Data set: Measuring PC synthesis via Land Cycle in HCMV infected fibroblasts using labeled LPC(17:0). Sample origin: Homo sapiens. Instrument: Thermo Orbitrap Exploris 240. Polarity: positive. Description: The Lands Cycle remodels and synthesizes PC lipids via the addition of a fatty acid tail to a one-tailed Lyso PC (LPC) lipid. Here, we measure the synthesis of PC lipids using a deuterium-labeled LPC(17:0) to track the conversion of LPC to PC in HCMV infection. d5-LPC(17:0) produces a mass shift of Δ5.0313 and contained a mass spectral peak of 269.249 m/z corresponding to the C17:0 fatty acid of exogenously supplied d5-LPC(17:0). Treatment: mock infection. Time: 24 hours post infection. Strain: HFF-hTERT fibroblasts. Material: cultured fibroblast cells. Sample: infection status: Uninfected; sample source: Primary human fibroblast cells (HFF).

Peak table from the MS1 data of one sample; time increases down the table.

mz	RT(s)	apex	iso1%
646.6495	570	5.0e5	51
664.6601	570	4.9e5	47
686.6419	570	3.0e5	39
765.7802	570	1.4e5	62
980.2770	571	4.2e5	79
690.6755	572	5.2e4	-
854.6990	574	6.1e4	-
741.6793	574	1.5e5	25
719.5583	574	9.0e4	53
780.7068	574	8.9e4	63
619.5633	574	7.1e4	-
579.5709	574	5.6e4	-
371.1012	574	4.5e4	-
768.7069	575	3.4e5	48
537.4877	575	1.5e5	33
510.4597	575	8.9e4	-
904.7589	575	5.6e4	52
725.6393	575	5.5e4	-
656.6186	575	5.1e4	-
886.7332	575	4.7e4	-
856.7228	576	8.0e4	-
880.7142	576	4.8e4	-
699.5954	579	1.0e5	-
666.6757	579	4.5e5	51
688.6573	579	1.2e5	46
830.6990	579	7.6e4	-
872.7095	580	1.1e5	-
767.7956	580	5.8e4	-
914.7796	580	5.2e4	-
873.7126	583	6.1e4	-
930.7744	583	6.2e4	61
899.7280	583	5.3e4	-
678.6754	584	1.7e5	54
660.6651	584	1.6e5	41
700.6570	584	8.5e4	47
779.7959	584	4.9e4	-
920.3100	586	1.7e5	89
923.3082	586	9.9e4	-
898.7250	587	8.2e4	-
482.4284	588	9.7e4	-
509.4563	589	4.8e5	33
719.5581	589	2.4e5	37
780.7067	589	1.4e5	54
628.6024	589	9.2e4	-
681.6023	589	6.8e4	-
831.7025	589	4.7e4	-
788.5615	589	4.6e4	-
740.6757	590	5.1e5	45
1054.2957	590	4.7e5	88
537.4876	590	3.2e5	41
754.7274	590	1.4e5	39
670.6338	590	1.2e5	41
725.6389	590	1.2e5	40
771.5715	590	7.8e4	-
635.5970	591	2.1e5	54
675.5891	591	1.7e5	32
910.7481	591	5.2e4	-
258.2701	592	7.2e4	-
685.4141	593	6.8e4	-
680.6910	593	6.0e4	-
669.4403	594	5.2e4	-
760.6440	595	7.3e4	38
724.6446	597	9.9e4	-
748.5269	597	7.1e4	-
1416.9906	597	5.0e4	52
932.7898	600	5.1e4	58
916.7626	600	5.0e4	-
394.3469	601	4.8e4	-
724.5269	602	1.2e5	49
1002.7486	602	8.5e4	55
884.7538	602	5.3e4	-
687.6758	603	6.0e4	-
994.3288	606	1.1e5	97
750.5425	606	1.1e5	42
1028.7643	606	6.4e4	71
731.6155	606	3.5e5	51
537.4877	606	8.6e4	41
383.3309	606	6.9e4	-
747.5896	606	5.8e4	-
766.7061	606	5.3e4	-
796.7381	607	1.9e5	53
632.5376	607	7.8e4	-
1128.3148	608	3.5e5	99
513.8426	608	2.7e5	-
604.6025	608	5.1e4	-
699.6493	610	5.4e4	-
630.6181	611	3.6e5	49
1419.0062	614	7.3e4	95
258.2701	614	5.9e4	-
918.8105	615	4.5e4	-
762.6594	615	5.1e4	-
698.6646	616	5.1e4	-
703.6205	617	5.7e4	-
796.7380	618	3.6e5	49
768.7067	618	2.6e5	46
537.4876	618	1.6e5	38
747.5894	618	1.1e5	-
565.5189	618	7.7e4	-
753.6697	618	7.2e4	43
663.6283	618	6.3e4	-
